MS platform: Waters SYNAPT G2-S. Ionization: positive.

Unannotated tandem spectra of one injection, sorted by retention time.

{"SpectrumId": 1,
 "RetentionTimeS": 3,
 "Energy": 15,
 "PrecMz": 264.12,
 "data": [[111.131, 0.49], [118.003, 0.41], [126.962, 0.43], [128.979, 1.00], [132.091, 0.63], [132.972, 0.73], [141.985, 0.49], [146.940, 0.45], [151.101, 0.78], [156.959, 0.49], [164.903, 0.38], [170.924, 0.41], [174.975, 0.47], [177.984, 0.39], [186.983, 0.51], [189.020, 0.86], [191.954, 0.92], [194.913, 0.57], [196.944, 0.39], [223.878, 0.39], [244.953, 0.78], [247.960, 0.45]]}

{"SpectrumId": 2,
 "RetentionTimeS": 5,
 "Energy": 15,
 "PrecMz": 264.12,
 "data": [[55.947, 0.61], [71.024, 0.39], [71.965, 0.49], [84.972, 0.65], [97.112, 0.46], [110.988, 0.70], [115.967, 0.44], [125.974, 0.39], [144.973, 0.61], [146.996, 0.53], [147.917, 0.40], [160.103, 0.39], [174.980, 1.00], [178.899, 0.40], [180.928, 0.46], [207.238, 0.47], [218.939, 0.60], [220.893, 0.65], [222.967, 0.53], [227.951, 0.40], [244.948, 0.42], [246.918, 0.40]]}

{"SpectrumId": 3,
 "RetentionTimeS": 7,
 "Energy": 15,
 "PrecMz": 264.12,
 "data": [[72.950, 0.60], [95.100, 0.40], [129.000, 0.35], [137.145, 0.37], [142.975, 0.67], [159.037, 0.47], [162.920, 0.35], [164.841, 0.63], [164.931, 0.95], [169.979, 0.93], [170.926, 0.38], [186.978, 0.70], [188.933, 0.40], [189.963, 0.60], [191.977, 0.37], [194.910, 0.48], [204.020, 0.47], [219.022, 0.43], [224.910, 0.52], [241.907, 0.48], [247.957, 1.00], [255.167, 0.67]]}

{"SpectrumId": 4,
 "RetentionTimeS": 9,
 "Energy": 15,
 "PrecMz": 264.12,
 "data": [[62.991, 0.28], [71.942, 0.28], [123.058, 0.22], [128.975, 0.21], [144.970, 1.00], [144.985, 0.39], [151.097, 0.29], [152.913, 0.32], [162.979, 0.37], [170.943, 0.21], [177.025, 0.22], [179.098, 0.25], [185.978, 0.38], [186.976, 0.41], [188.935, 0.47], [204.923, 0.26], [214.981, 0.50], [224.933, 0.33], [226.896, 0.29], [232.983, 0.22], [236.951, 0.71], [247.961, 0.25]]}

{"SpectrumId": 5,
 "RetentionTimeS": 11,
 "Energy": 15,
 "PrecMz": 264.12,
 "data": [[55.945, 0.30], [107.964, 0.47], [108.918, 0.32], [108.972, 0.33], [114.960, 0.48], [125.973, 0.46], [128.906, 0.31], [132.971, 1.00], [144.972, 0.62], [151.926, 0.31], [156.012, 0.30], [160.928, 0.38], [162.844, 1.00], [174.982, 0.68], [186.978, 1.00], [193.941, 0.38], [196.965, 0.33], [204.989, 0.36], [206.996, 0.56], [226.000, 0.68], [226.058, 0.30], [252.969, 0.56]]}

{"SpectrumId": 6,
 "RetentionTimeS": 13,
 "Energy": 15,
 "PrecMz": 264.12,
 "data": [[71.944, 0.64], [86.969, 0.86], [96.971, 0.38], [120.995, 0.46], [126.981, 0.40], [144.971, 0.52], [146.960, 0.62], [151.887, 0.48], [152.914, 0.68], [162.855, 0.48], [169.093, 0.88], [170.975, 0.84], [174.980, 1.00], [180.857, 0.50], [188.905, 0.46], [190.097, 0.80], [195.092, 0.46], [198.935, 0.40], [219.238, 0.40], [245.944, 0.58], [246.987, 0.40], [247.085, 0.50]]}

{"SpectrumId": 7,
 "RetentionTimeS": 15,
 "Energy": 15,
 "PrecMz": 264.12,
 "data": [[57.083, 0.49], [97.967, 0.73], [114.080, 0.57], [114.959, 0.63], [115.968, 0.37], [124.118, 0.73], [126.978, 0.73], [156.009, 0.37], [156.044, 0.37], [162.979, 0.47], [169.924, 0.51], [172.983, 0.43], [174.020, 0.51], [194.913, 0.45], [194.998, 0.43], [198.942, 0.45], [199.983, 0.41], [207.000, 0.75], [208.037, 0.59], [216.874, 0.41], [223.943, 0.51], [225.870, 1.00]]}

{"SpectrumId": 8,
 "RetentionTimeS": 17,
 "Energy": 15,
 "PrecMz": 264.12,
 "data": [[83.061, 0.46], [84.104, 0.54], [107.964, 0.49], [113.003, 0.48], [126.965, 0.49], [136.944, 0.79], [142.988, 0.46], [149.027, 0.51], [150.981, 0.68], [157.021, 0.59], [162.980, 1.00], [173.969, 0.82], [174.978, 0.58], [181.976, 0.51], [188.934, 0.49], [198.979, 0.59], [200.975, 0.69], [216.934, 0.67], [222.966, 0.82], [239.950, 0.72], [246.984, 0.54], [247.960, 0.95]]}

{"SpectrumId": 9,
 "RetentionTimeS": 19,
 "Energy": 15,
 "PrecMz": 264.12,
 "data": [[68.072, 0.67], [72.949, 0.81], [91.071, 0.73], [95.988, 0.62], [146.990, 0.56], [148.043, 0.46], [148.982, 0.42], [150.982, 0.44], [164.939, 0.44], [170.929, 0.81], [177.171, 0.48], [177.945, 0.52], [183.974, 0.81], [198.961, 0.62], [210.943, 0.46], [219.187, 0.42], [234.960, 0.42], [235.005, 0.54], [236.843, 0.48], [246.888, 1.00], [247.252, 0.48], [256.911, 0.42]]}

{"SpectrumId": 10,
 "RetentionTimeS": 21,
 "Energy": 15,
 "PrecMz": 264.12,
 "data": [[84.974, 0.35], [95.025, 0.28], [95.101, 0.84], [108.972, 0.25], [118.988, 0.29], [122.044, 0.25], [132.972, 0.55], [143.017, 0.28], [168.049, 0.27], [168.939, 0.45], [170.927, 1.00], [184.980, 0.37], [186.931, 0.28], [188.933, 0.28], [194.920, 0.37], [198.912, 0.43], [198.917, 0.50], [204.011, 0.45], [204.956, 0.39], [214.898, 0.29], [245.962, 0.91], [256.901, 0.31]]}

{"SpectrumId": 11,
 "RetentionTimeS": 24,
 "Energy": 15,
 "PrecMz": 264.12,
 "data": [[74.952, 0.37], [105.019, 0.39], [112.023, 0.37], [118.931, 0.80], [131.984, 0.37], [132.974, 0.41], [146.949, 0.35], [150.982, 0.41], [164.932, 0.51], [170.930, 1.00], [173.971, 0.61], [177.135, 0.53], [178.939, 0.39], [186.911, 0.53], [190.976, 0.63], [192.944, 0.51], [200.893, 0.39], [206.926, 0.39], [208.865, 0.61], [225.034, 0.39], [234.966, 0.53], [254.878, 0.43]]}

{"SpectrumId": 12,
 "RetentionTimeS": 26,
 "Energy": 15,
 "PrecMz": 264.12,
 "data": [[113.108, 0.23], [128.039, 0.32], [131.016, 0.30], [132.970, 0.77], [141.972, 0.31], [149.975, 0.28], [150.974, 0.24], [150.982, 0.29], [164.935, 0.48], [167.873, 0.32], [178.929, 0.31], [182.894, 0.34], [188.938, 1.00], [197.863, 0.32], [201.880, 0.36], [204.835, 0.37], [207.838, 0.40], [218.877, 0.30], [222.957, 0.24], [230.941, 0.31], [232.918, 0.44], [258.873, 0.28]]}

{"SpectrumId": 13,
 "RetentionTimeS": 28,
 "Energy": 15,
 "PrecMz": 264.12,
 "data": [[52.898, 0.52], [69.045, 0.60], [69.056, 0.60], [116.964, 0.45], [120.093, 0.55], [121.021, 0.67], [132.969, 0.75], [152.916, 0.60], [162.982, 0.45], [174.977, 0.48], [175.027, 0.60], [181.958, 0.62], [183.895, 0.48], [185.971, 0.50], [200.893, 0.75], [202.006, 0.48], [204.987, 1.00], [207.103, 0.88], [208.919, 0.58], [218.241, 0.80], [238.024, 0.48], [258.901, 0.48]]}

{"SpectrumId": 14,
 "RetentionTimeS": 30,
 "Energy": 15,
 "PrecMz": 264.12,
 "data": [[60.898, 0.45], [62.995, 0.61], [90.989, 0.51], [105.946, 0.67], [107.100, 1.00], [115.083, 0.57], [126.963, 0.47], [136.940, 0.41], [145.962, 0.59], [152.971, 0.41], [154.932, 0.41], [155.096, 0.51], [156.970, 0.63], [159.994, 0.41], [170.923, 0.63], [172.217, 0.90], [174.978, 0.63], [192.989, 0.88], [199.099, 0.47], [207.215, 0.94], [219.134, 0.59], [234.082, 0.41]]}

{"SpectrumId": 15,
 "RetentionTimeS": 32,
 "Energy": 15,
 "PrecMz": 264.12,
 "data": [[71.943, 0.44], [74.967, 0.49], [84.058, 0.65], [90.960, 0.36], [98.966, 0.65], [105.016, 0.35], [127.959, 0.31], [132.973, 1.00], [145.019, 0.85], [154.924, 0.47], [163.008, 0.35], [167.092, 0.33], [168.809, 0.31], [174.976, 0.35], [175.030, 0.47], [182.897, 0.36], [219.965, 0.62], [222.914, 0.36], [224.994, 0.36], [226.247, 0.35], [236.109, 0.35], [247.961, 0.62]]}

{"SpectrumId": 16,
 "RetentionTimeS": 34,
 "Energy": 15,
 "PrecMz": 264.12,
 "data": [[65.960, 0.54], [76.111, 0.43], [81.963, 0.46], [85.040, 0.46], [95.079, 0.43], [97.032, 0.43], [135.009, 0.62], [144.971, 1.00], [156.879, 0.45], [169.988, 0.89], [185.914, 0.57], [188.893, 1.00], [189.109, 0.49], [200.988, 0.65], [204.016, 0.51], [207.871, 0.78], [212.264, 0.84], [214.911, 0.46], [218.015, 0.54], [223.956, 0.65], [244.893, 0.51], [246.984, 0.89]]}

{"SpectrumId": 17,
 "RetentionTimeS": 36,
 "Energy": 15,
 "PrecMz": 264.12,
 "data": [[72.949, 0.41], [78.973, 0.25], [90.957, 0.26], [98.988, 0.73], [113.952, 0.27], [130.945, 0.73], [141.971, 0.25], [143.039, 0.44], [143.820, 0.27], [144.970, 0.26], [145.134, 0.32], [157.018, 0.27], [174.979, 1.00], [178.961, 0.32], [188.937, 0.48], [205.998, 0.44], [212.003, 0.31], [220.178, 0.54], [224.939, 0.33], [226.952, 0.47], [238.942, 0.27], [249.997, 0.27]]}

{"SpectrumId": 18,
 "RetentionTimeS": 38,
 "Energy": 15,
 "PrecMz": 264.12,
 "data": [[88.982, 0.50], [114.080, 0.82], [121.021, 0.54], [124.905, 0.43], [125.975, 0.41], [126.963, 0.59], [129.000, 0.34], [131.940, 0.39], [135.036, 0.52], [143.003, 0.36], [146.134, 0.41], [152.073, 0.34], [174.978, 1.00], [189.021, 0.36], [191.047, 0.50], [205.021, 0.59], [219.184, 0.34], [220.894, 0.34], [230.101, 0.34], [232.203, 0.82], [235.035, 0.34], [239.074, 0.38]]}

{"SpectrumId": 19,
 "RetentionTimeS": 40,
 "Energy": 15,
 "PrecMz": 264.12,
 "data": [[95.086, 0.46], [124.999, 0.58], [129.970, 0.40], [132.972, 0.71], [144.950, 0.50], [145.981, 1.00], [149.001, 0.90], [149.969, 0.88], [156.014, 0.92], [162.847, 0.58], [173.012, 0.60], [190.108, 0.63], [193.010, 0.58], [195.196, 0.46], [197.011, 0.48], [199.986, 0.65], [200.861, 0.75], [205.938, 0.67], [230.140, 0.52], [230.880, 0.46], [236.913, 0.62], [257.961, 0.62]]}

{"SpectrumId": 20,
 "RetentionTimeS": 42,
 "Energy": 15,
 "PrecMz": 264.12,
 "data": [[113.956, 0.42], [120.970, 0.44], [126.958, 0.71], [132.967, 0.44], [132.994, 0.93], [144.971, 0.76], [164.931, 0.44], [174.980, 0.64], [178.922, 0.53], [185.972, 0.42], [195.007, 0.62], [198.977, 0.42], [203.877, 0.51], [204.987, 0.64], [209.972, 1.00], [218.871, 0.73], [223.002, 0.49], [238.892, 0.42], [239.034, 0.58], [241.092, 0.71], [247.962, 0.69], [250.025, 0.93]]}

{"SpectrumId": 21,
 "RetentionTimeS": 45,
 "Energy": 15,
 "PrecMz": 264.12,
 "data": [[62.996, 0.52], [66.023, 0.30], [69.056, 0.36], [69.938, 0.30], [84.974, 0.34], [96.056, 0.34], [111.004, 0.34], [132.972, 0.59], [134.972, 0.59], [136.941, 0.32], [140.974, 0.32], [148.871, 0.32], [164.934, 0.54], [164.942, 0.41], [170.923, 0.55], [171.902, 0.38], [174.983, 0.47], [190.939, 1.00], [202.907, 0.43], [207.028, 0.34], [214.917, 0.64], [240.932, 0.46]]}

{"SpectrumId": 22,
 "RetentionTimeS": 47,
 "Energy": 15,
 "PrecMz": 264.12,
 "data": [[71.944, 0.37], [72.949, 0.37], [73.040, 0.46], [128.968, 0.34], [144.971, 0.89], [145.972, 0.32], [161.052, 0.54], [162.978, 0.42], [162.983, 0.48], [164.931, 0.35], [168.984, 0.40], [171.020, 1.00], [174.984, 0.35], [184.961, 0.34], [186.977, 0.32], [186.983, 0.38], [187.983, 0.32], [194.921, 0.54], [198.979, 0.32], [202.886, 0.55], [222.939, 0.88], [226.937, 0.37]]}

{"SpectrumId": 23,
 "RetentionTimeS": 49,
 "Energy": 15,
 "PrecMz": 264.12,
 "data": [[72.037, 0.26], [120.968, 0.26], [125.932, 1.00], [132.968, 0.42], [154.108, 0.25], [160.017, 0.42], [173.968, 0.25], [174.932, 0.78], [174.982, 0.63], [177.008, 0.27], [183.989, 0.32], [185.961, 0.54], [186.979, 0.31], [188.064, 0.26], [189.018, 0.26], [204.989, 0.54], [214.983, 0.47], [226.937, 0.41], [243.920, 0.26], [246.972, 0.43], [247.964, 0.31], [251.871, 0.42]]}

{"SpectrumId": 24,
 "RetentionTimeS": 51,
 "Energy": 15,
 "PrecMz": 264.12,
 "data": [[62.947, 0.31], [67.066, 0.34], [71.944, 0.66], [114.081, 0.65], [115.969, 0.28], [117.970, 0.46], [124.847, 0.31], [132.979, 0.43], [134.052, 0.30], [151.004, 0.28], [158.947, 0.58], [163.992, 0.54], [172.880, 0.42], [184.904, 0.45], [186.978, 0.72], [211.021, 0.45], [224.991, 0.45], [226.917, 0.55], [238.891, 0.31], [241.897, 0.37], [247.969, 1.00], [248.766, 0.28]]}

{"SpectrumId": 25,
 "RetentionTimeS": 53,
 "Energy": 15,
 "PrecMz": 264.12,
 "data": [[109.116, 0.65], [122.095, 0.54], [142.873, 0.58], [144.888, 0.35], [144.946, 0.46], [146.985, 0.38], [147.010, 0.62], [150.920, 0.46], [152.914, 0.40], [152.963, 0.58], [167.098, 0.69], [173.053, 0.40], [175.001, 0.46], [180.969, 0.46], [186.791, 0.38], [186.882, 0.46], [187.980, 1.00], [216.877, 0.42], [225.873, 0.40], [226.955, 0.83], [229.951, 0.79], [240.956, 0.40]]}

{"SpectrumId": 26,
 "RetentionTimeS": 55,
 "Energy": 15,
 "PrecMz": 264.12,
 "data": [[62.942, 0.31], [72.952, 0.36], [108.972, 0.52], [127.036, 0.30], [132.971, 0.63], [164.000, 0.33], [164.932, 0.65], [164.943, 0.36], [164.994, 0.38], [171.010, 0.52], [174.978, 1.00], [176.997, 0.48], [188.921, 0.40], [198.908, 0.30], [212.051, 0.33], [219.968, 0.33], [225.168, 0.36], [228.915, 0.41], [238.895, 0.48], [246.192, 0.51], [247.252, 0.40], [248.899, 0.44]]}

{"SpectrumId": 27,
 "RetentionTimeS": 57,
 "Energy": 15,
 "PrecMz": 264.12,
 "data": [[69.046, 0.68], [82.086, 0.55], [89.954, 0.64], [95.072, 0.45], [125.977, 0.40], [135.066, 0.49], [137.149, 0.55], [146.974, 0.47], [150.128, 0.43], [153.000, 0.81], [160.097, 0.49], [166.853, 0.57], [168.949, 0.47], [173.971, 0.94], [174.976, 0.51], [175.974, 0.47], [182.984, 0.77], [189.011, 0.43], [198.103, 1.00], [221.915, 0.62], [247.951, 0.51], [248.876, 0.77]]}

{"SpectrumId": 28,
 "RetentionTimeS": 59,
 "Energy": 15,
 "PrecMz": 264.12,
 "data": [[94.079, 0.45], [121.090, 1.00], [123.071, 0.50], [125.002, 0.48], [131.073, 0.37], [132.084, 0.41], [132.097, 0.62], [133.978, 0.36], [135.068, 0.35], [142.924, 0.45], [144.984, 0.46], [150.935, 0.58], [157.020, 0.52], [161.083, 0.41], [174.978, 0.49], [185.975, 0.36], [188.936, 0.59], [189.114, 0.35], [191.104, 0.46], [202.883, 0.48], [205.940, 0.43], [243.886, 0.46]]}

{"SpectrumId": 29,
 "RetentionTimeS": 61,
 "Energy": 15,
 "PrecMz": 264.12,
 "data": [[109.088, 0.68], [110.073, 0.53], [116.086, 0.46], [118.062, 0.70], [120.068, 0.46], [123.068, 0.53], [126.066, 0.55], [132.078, 0.66], [133.090, 0.61], [138.090, 0.54], [144.080, 0.83], [149.080, 0.46], [150.089, 1.00], [160.052, 0.46], [161.081, 0.93], [163.059, 0.56], [176.090, 0.47], [202.106, 0.55], [205.053, 0.48], [206.099, 0.70], [209.103, 0.82], [234.110, 0.59]]}

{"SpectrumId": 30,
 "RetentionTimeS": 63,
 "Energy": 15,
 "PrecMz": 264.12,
 "data": [[84.057, 0.37], [95.074, 0.55], [96.057, 0.41], [107.075, 0.43], [108.058, 0.40], [110.073, 0.83], [114.069, 0.60], [123.067, 0.40], [126.069, 0.70], [132.079, 0.76], [138.067, 0.50], [144.077, 1.00], [155.093, 0.66], [156.078, 0.35], [163.007, 0.50], [167.095, 0.63], [173.105, 0.45], [185.105, 0.43], [216.096, 0.59], [228.094, 0.45], [245.120, 0.67], [249.113, 0.39]]}

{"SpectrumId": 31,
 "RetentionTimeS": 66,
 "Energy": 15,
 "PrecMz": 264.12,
 "data": [[72.057, 0.24], [84.058, 0.32], [95.074, 0.35], [96.057, 0.26], [108.057, 0.33], [110.073, 0.52], [114.068, 0.31], [115.052, 0.26], [118.062, 0.50], [122.073, 0.31], [132.078, 1.00], [137.084, 0.24], [138.067, 0.26], [144.077, 0.36], [155.094, 0.27], [168.076, 0.28], [173.102, 0.29], [186.089, 0.29], [191.000, 0.26], [218.993, 0.38], [245.121, 0.59], [246.105, 0.43]]}

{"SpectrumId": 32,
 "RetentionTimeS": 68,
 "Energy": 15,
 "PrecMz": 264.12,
 "data": [[69.046, 0.16], [72.057, 0.35], [81.046, 0.17], [84.057, 0.21], [85.041, 0.23], [96.058, 0.27], [108.057, 0.33], [110.073, 0.43], [114.068, 0.65], [122.073, 0.28], [126.068, 0.20], [128.083, 0.19], [132.078, 1.00], [138.067, 0.33], [144.078, 0.68], [150.067, 0.20], [156.077, 0.38], [174.088, 0.42], [186.086, 0.17], [210.086, 0.58], [228.095, 0.73], [246.105, 0.86]]}

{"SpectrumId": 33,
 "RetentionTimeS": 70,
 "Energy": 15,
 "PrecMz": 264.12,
 "data": [[72.057, 0.34], [81.047, 0.14], [84.057, 0.21], [85.041, 0.23], [96.057, 0.25], [108.057, 0.18], [110.073, 0.36], [114.068, 0.56], [120.057, 0.12], [126.068, 0.20], [132.078, 1.00], [138.068, 0.30], [144.078, 0.54], [150.068, 0.15], [156.078, 0.33], [168.077, 0.15], [174.087, 0.32], [186.088, 0.14], [192.076, 0.13], [210.086, 0.53], [228.096, 0.57], [246.105, 0.91]]}

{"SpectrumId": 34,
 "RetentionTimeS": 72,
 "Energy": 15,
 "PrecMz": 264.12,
 "data": [[72.057, 0.26], [81.046, 0.17], [84.057, 0.17], [85.041, 0.20], [96.057, 0.20], [108.057, 0.16], [110.073, 0.35], [114.068, 0.52], [122.073, 0.13], [126.067, 0.16], [132.078, 1.00], [138.067, 0.26], [144.078, 0.50], [146.072, 0.14], [156.077, 0.29], [167.093, 0.16], [174.088, 0.30], [186.087, 0.15], [192.076, 0.14], [210.086, 0.63], [228.095, 0.61], [246.105, 0.84]]}

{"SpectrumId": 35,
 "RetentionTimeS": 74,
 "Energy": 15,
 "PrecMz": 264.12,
 "data": [[72.057, 0.31], [81.047, 0.15], [84.057, 0.18], [85.041, 0.24], [96.057, 0.25], [108.058, 0.19], [110.073, 0.34], [114.068, 0.61], [122.073, 0.14], [126.068, 0.17], [132.078, 1.00], [138.068, 0.25], [138.090, 0.14], [144.078, 0.60], [146.073, 0.14], [156.078, 0.29], [167.093, 0.25], [174.087, 0.31], [186.087, 0.14], [210.086, 0.73], [228.095, 0.66], [246.105, 0.89]]}

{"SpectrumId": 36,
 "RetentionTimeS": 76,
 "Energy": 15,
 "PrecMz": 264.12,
 "data": [[72.057, 0.23], [84.057, 0.20], [85.042, 0.20], [96.058, 0.25], [108.057, 0.19], [110.073, 0.32], [114.068, 0.63], [123.068, 0.24], [126.068, 0.19], [132.078, 0.86], [132.089, 0.40], [137.084, 0.36], [138.068, 0.32], [138.091, 0.35], [144.078, 0.64], [156.078, 0.26], [167.093, 0.82], [174.088, 0.27], [185.103, 0.40], [210.086, 0.74], [228.096, 0.79], [246.105, 1.00]]}

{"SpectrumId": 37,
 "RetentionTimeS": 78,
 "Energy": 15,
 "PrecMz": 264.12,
 "data": [[95.073, 0.12], [109.089, 0.13], [123.068, 0.42], [124.073, 0.14], [132.078, 0.16], [132.089, 0.21], [137.083, 0.47], [138.091, 0.48], [139.098, 0.17], [149.083, 0.11], [151.099, 0.21], [167.093, 1.00], [168.097, 0.21], [181.108, 0.13], [185.103, 0.62], [186.107, 0.13], [197.103, 0.24], [215.112, 0.11], [227.112, 0.11], [228.096, 0.16], [245.121, 0.28], [246.105, 0.17]]}

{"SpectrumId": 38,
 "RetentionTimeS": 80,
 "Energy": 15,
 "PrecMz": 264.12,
 "data": [[108.081, 0.08], [109.089, 0.10], [123.068, 0.39], [124.074, 0.10], [132.089, 0.09], [137.083, 0.37], [138.091, 0.42], [139.098, 0.19], [149.083, 0.10], [151.099, 0.16], [165.077, 0.10], [167.093, 1.00], [168.097, 0.22], [181.108, 0.14], [185.103, 0.66], [186.106, 0.13], [197.103, 0.19], [209.101, 0.08], [215.112, 0.12], [227.112, 0.11], [245.121, 0.23], [246.105, 0.08]]}

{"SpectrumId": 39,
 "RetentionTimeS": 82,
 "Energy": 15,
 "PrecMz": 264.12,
 "data": [[95.073, 0.09], [109.089, 0.12], [121.052, 0.07], [123.068, 0.35], [124.073, 0.09], [135.068, 0.07], [137.084, 0.40], [138.091, 0.38], [139.098, 0.18], [149.084, 0.09], [151.099, 0.18], [165.077, 0.09], [167.093, 1.00], [168.096, 0.19], [181.108, 0.11], [185.103, 0.65], [186.106, 0.13], [197.103, 0.18], [209.101, 0.10], [215.111, 0.10], [227.111, 0.11], [245.121, 0.23]]}

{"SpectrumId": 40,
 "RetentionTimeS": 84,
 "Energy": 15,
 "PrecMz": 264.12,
 "data": [[109.089, 0.11], [123.068, 0.31], [132.078, 0.14], [137.083, 0.37], [138.091, 0.37], [139.097, 0.18], [149.083, 0.11], [151.099, 0.15], [165.078, 0.12], [167.093, 1.00], [168.096, 0.20], [181.108, 0.11], [185.103, 0.70], [186.106, 0.12], [197.103, 0.20], [209.101, 0.11], [210.086, 0.11], [215.112, 0.12], [227.111, 0.11], [228.095, 0.10], [245.121, 0.25], [246.105, 0.10]]}

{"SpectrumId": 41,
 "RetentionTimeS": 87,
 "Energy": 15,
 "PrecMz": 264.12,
 "data": [[72.057, 0.22], [84.057, 0.16], [96.058, 0.20], [110.072, 0.19], [114.068, 0.31], [123.068, 0.34], [132.078, 0.68], [134.083, 0.18], [137.083, 0.37], [138.068, 0.23], [138.091, 0.30], [144.077, 0.34], [151.098, 0.15], [156.078, 0.19], [167.093, 1.00], [168.096, 0.20], [185.103, 0.59], [197.102, 0.25], [210.086, 0.39], [228.095, 0.45], [245.121, 0.25], [246.105, 0.52]]}

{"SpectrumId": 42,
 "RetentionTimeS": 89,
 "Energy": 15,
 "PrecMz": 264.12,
 "data": [[72.057, 0.44], [84.057, 0.23], [85.041, 0.24], [96.058, 0.38], [108.057, 0.26], [110.073, 0.42], [114.068, 0.60], [123.068, 0.32], [126.068, 0.24], [132.078, 0.91], [134.094, 0.30], [137.084, 0.42], [138.067, 0.29], [138.091, 0.31], [144.078, 0.49], [156.077, 0.31], [167.093, 0.89], [185.103, 0.54], [210.086, 0.66], [228.096, 0.65], [245.120, 0.29], [246.104, 1.00]]}

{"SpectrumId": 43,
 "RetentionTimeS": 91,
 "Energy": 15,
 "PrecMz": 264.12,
 "data": [[72.057, 0.22], [85.042, 0.18], [96.057, 0.26], [108.056, 0.18], [110.073, 0.40], [114.068, 0.56], [114.080, 0.17], [122.073, 0.18], [123.068, 0.27], [132.079, 1.00], [137.083, 0.28], [138.066, 0.16], [138.091, 0.20], [144.078, 0.49], [167.093, 0.65], [174.087, 0.31], [185.103, 0.39], [186.086, 0.23], [210.086, 0.55], [228.095, 0.65], [245.122, 0.20], [246.105, 0.79]]}

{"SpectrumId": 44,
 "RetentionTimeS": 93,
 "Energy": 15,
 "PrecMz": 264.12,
 "data": [[72.057, 0.39], [81.047, 0.20], [84.057, 0.48], [85.041, 0.32], [96.057, 0.38], [108.057, 0.22], [110.073, 0.46], [114.068, 0.73], [123.068, 0.26], [132.078, 1.00], [137.084, 0.31], [138.067, 0.33], [138.091, 0.32], [144.078, 0.64], [156.078, 0.47], [167.093, 0.78], [168.097, 0.24], [174.087, 0.32], [185.102, 0.42], [210.086, 0.64], [228.095, 0.76], [246.105, 0.81]]}

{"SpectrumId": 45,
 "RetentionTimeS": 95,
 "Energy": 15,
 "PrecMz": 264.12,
 "data": [[72.057, 0.26], [85.041, 0.27], [96.056, 0.40], [110.073, 0.36], [114.067, 0.76], [122.073, 0.23], [123.069, 0.22], [132.078, 1.00], [134.093, 0.26], [137.083, 0.28], [138.067, 0.37], [144.078, 0.68], [156.078, 0.42], [167.093, 0.51], [174.086, 0.45], [185.103, 0.33], [186.087, 0.28], [192.075, 0.25], [210.085, 0.86], [228.095, 0.78], [245.122, 0.25], [246.105, 0.92]]}

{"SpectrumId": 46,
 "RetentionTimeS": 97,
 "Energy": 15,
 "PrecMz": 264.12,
 "data": [[72.058, 0.18], [84.057, 0.27], [85.042, 0.25], [96.058, 0.21], [108.058, 0.19], [110.072, 0.24], [114.068, 0.38], [123.069, 0.20], [126.067, 0.24], [132.078, 1.00], [134.094, 0.22], [137.084, 0.22], [138.068, 0.22], [138.093, 0.21], [144.078, 0.52], [156.077, 0.28], [167.093, 0.47], [174.088, 0.25], [185.103, 0.26], [210.086, 0.61], [228.096, 0.60], [246.106, 0.65]]}

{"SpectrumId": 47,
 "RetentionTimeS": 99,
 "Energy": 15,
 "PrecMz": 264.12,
 "data": [[72.057, 0.26], [83.023, 0.14], [85.041, 0.14], [96.057, 0.27], [109.065, 0.14], [110.073, 0.25], [114.068, 0.45], [116.083, 0.15], [123.069, 0.15], [132.079, 0.68], [134.094, 1.00], [138.069, 0.28], [144.079, 0.36], [156.077, 0.18], [158.092, 0.15], [167.092, 0.35], [192.076, 0.22], [207.085, 0.43], [210.084, 0.35], [228.096, 0.38], [245.121, 0.16], [246.105, 0.49]]}

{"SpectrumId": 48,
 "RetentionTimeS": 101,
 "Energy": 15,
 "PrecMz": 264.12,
 "data": [[83.023, 0.67], [85.041, 0.05], [86.072, 0.09], [97.041, 0.04], [104.084, 0.06], [114.068, 0.06], [115.051, 0.07], [116.084, 0.12], [126.068, 0.05], [132.078, 0.14], [133.062, 0.05], [134.094, 1.00], [144.077, 0.08], [147.065, 0.54], [158.092, 0.12], [167.093, 0.09], [174.088, 0.04], [207.084, 0.71], [208.085, 0.05], [210.085, 0.07], [228.094, 0.07], [246.104, 0.10]]}

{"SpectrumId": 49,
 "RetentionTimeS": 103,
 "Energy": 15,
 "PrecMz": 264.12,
 "data": [[72.057, 0.10], [83.024, 1.00], [96.058, 0.10], [114.067, 0.17], [116.083, 0.13], [123.068, 0.08], [126.068, 0.13], [132.078, 0.32], [134.083, 0.10], [134.094, 0.64], [138.068, 0.09], [144.078, 0.11], [147.065, 0.79], [156.077, 0.09], [165.076, 0.08], [167.094, 0.18], [174.088, 0.08], [176.094, 0.08], [207.084, 0.99], [210.085, 0.13], [228.095, 0.19], [246.105, 0.20]]}

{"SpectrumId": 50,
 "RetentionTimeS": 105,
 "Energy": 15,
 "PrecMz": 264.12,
 "data": [[68.063, 0.19], [72.058, 0.19], [83.023, 0.40], [84.057, 0.20], [96.058, 0.22], [108.057, 0.18], [114.068, 0.48], [123.067, 0.17], [132.078, 1.00], [133.077, 0.17], [134.084, 0.83], [138.067, 0.18], [144.077, 0.49], [147.065, 0.46], [156.078, 0.22], [167.093, 0.37], [174.088, 0.27], [176.092, 0.29], [207.083, 0.63], [210.085, 0.60], [228.096, 0.73], [246.105, 0.65]]}

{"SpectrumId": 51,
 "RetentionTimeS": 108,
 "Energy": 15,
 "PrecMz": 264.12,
 "data": [[72.057, 0.15], [81.047, 0.11], [85.041, 0.09], [96.058, 0.09], [108.057, 0.11], [110.074, 0.18], [114.067, 0.30], [119.074, 0.10], [132.077, 0.32], [133.076, 0.16], [134.084, 1.00], [135.086, 0.09], [144.078, 0.14], [156.078, 0.19], [167.093, 0.13], [174.088, 0.15], [176.093, 0.43], [185.102, 0.10], [207.084, 0.17], [210.086, 0.25], [228.096, 0.31], [246.104, 0.37]]}

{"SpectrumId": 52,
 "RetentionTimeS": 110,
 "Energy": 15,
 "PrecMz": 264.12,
 "data": [[72.058, 0.11], [81.046, 0.10], [84.057, 0.09], [85.041, 0.10], [108.058, 0.12], [110.073, 0.14], [114.068, 0.14], [132.078, 0.38], [133.077, 0.18], [134.084, 1.00], [138.068, 0.12], [144.077, 0.19], [156.078, 0.11], [167.091, 0.11], [174.087, 0.12], [176.092, 0.32], [186.086, 0.11], [206.102, 0.14], [207.082, 0.14], [210.085, 0.24], [228.094, 0.29], [246.104, 0.36]]}

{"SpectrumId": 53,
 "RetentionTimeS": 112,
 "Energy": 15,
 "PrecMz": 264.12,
 "data": [[69.046, 0.07], [72.057, 0.07], [81.047, 0.10], [85.042, 0.11], [97.041, 0.08], [110.073, 0.08], [114.068, 0.21], [132.078, 0.45], [133.078, 0.12], [134.083, 1.00], [135.069, 0.10], [135.087, 0.09], [138.068, 0.10], [144.078, 0.15], [156.077, 0.16], [174.086, 0.12], [176.093, 0.58], [206.104, 0.08], [207.082, 0.07], [210.085, 0.23], [228.094, 0.28], [246.105, 0.30]]}

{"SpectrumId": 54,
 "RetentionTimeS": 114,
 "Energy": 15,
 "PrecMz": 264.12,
 "data": [[72.058, 0.15], [81.047, 0.12], [96.058, 0.10], [108.057, 0.15], [110.072, 0.10], [114.068, 0.17], [126.069, 0.20], [132.078, 0.57], [133.076, 0.15], [134.084, 1.00], [135.086, 0.10], [138.069, 0.14], [144.077, 0.25], [156.076, 0.14], [174.088, 0.26], [176.092, 0.61], [177.098, 0.12], [206.101, 0.13], [210.085, 0.32], [211.089, 0.12], [228.094, 0.26], [246.104, 0.55]]}

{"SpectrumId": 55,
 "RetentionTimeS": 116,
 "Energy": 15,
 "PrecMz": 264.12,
 "data": [[72.057, 0.25], [82.079, 0.24], [84.057, 0.21], [96.058, 0.21], [110.073, 0.21], [114.067, 0.40], [128.084, 0.20], [132.078, 0.83], [134.084, 1.00], [138.066, 0.24], [144.078, 0.36], [149.083, 0.19], [156.076, 0.32], [167.092, 0.23], [174.088, 0.21], [176.092, 0.60], [185.103, 0.23], [206.101, 0.23], [207.084, 0.34], [210.086, 0.69], [228.097, 0.47], [246.106, 0.49]]}

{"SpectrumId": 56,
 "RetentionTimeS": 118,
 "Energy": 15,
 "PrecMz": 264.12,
 "data": [[84.057, 0.32], [85.043, 0.24], [96.057, 0.17], [108.058, 0.24], [114.067, 0.62], [122.075, 0.17], [132.079, 1.00], [133.076, 0.19], [134.084, 0.53], [138.068, 0.16], [144.078, 0.45], [147.065, 0.18], [156.079, 0.39], [167.093, 0.29], [168.077, 0.16], [174.087, 0.26], [176.092, 0.16], [185.105, 0.18], [186.087, 0.17], [210.087, 0.64], [228.096, 0.59], [246.106, 0.54]]}

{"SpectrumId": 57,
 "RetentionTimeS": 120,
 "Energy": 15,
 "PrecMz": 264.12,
 "data": [[72.057, 0.33], [84.057, 0.31], [96.058, 0.23], [97.041, 0.41], [110.074, 0.24], [114.067, 0.71], [114.080, 0.19], [122.072, 0.22], [126.070, 0.24], [132.078, 0.45], [134.084, 0.25], [138.067, 0.30], [144.078, 0.34], [150.068, 0.22], [167.093, 0.52], [174.089, 0.21], [185.105, 0.33], [192.076, 0.24], [210.085, 0.79], [228.095, 0.60], [246.105, 1.00], [247.108, 0.20]]}

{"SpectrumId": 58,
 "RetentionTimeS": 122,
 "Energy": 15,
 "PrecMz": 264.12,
 "data": [[60.057, 0.31], [68.062, 0.32], [72.057, 0.54], [84.058, 0.37], [96.057, 0.41], [110.072, 0.41], [114.068, 0.94], [123.068, 0.40], [132.078, 0.79], [134.086, 0.29], [138.068, 0.36], [144.079, 0.53], [150.067, 0.25], [174.086, 0.29], [176.092, 0.26], [191.114, 0.29], [192.078, 0.25], [207.084, 0.28], [210.086, 0.90], [228.095, 0.43], [229.100, 0.25], [246.106, 1.00]]}

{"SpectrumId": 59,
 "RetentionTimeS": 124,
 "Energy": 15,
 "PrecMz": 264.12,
 "data": [[72.057, 0.27], [96.058, 0.34], [97.042, 0.25], [108.058, 0.31], [110.073, 0.42], [114.067, 0.74], [128.084, 0.36], [132.079, 0.80], [134.083, 0.37], [138.066, 0.28], [144.077, 1.00], [151.099, 0.25], [156.078, 0.23], [174.087, 0.29], [176.093, 0.27], [185.102, 0.30], [186.979, 0.30], [210.085, 0.48], [214.103, 0.23], [227.111, 0.22], [228.094, 0.22], [246.104, 0.65]]}

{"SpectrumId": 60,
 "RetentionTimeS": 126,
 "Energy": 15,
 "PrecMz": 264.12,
 "data": [[69.045, 0.23], [72.057, 0.18], [81.048, 0.18], [84.057, 0.29], [87.057, 0.23], [108.057, 0.42], [110.073, 0.40], [114.067, 0.47], [114.078, 0.18], [122.072, 0.19], [126.067, 0.30], [132.078, 0.85], [134.084, 0.30], [137.084, 0.30], [138.091, 0.23], [144.078, 0.41], [167.093, 0.62], [180.076, 0.19], [186.088, 0.24], [210.086, 0.52], [228.097, 0.45], [246.105, 1.00]]}
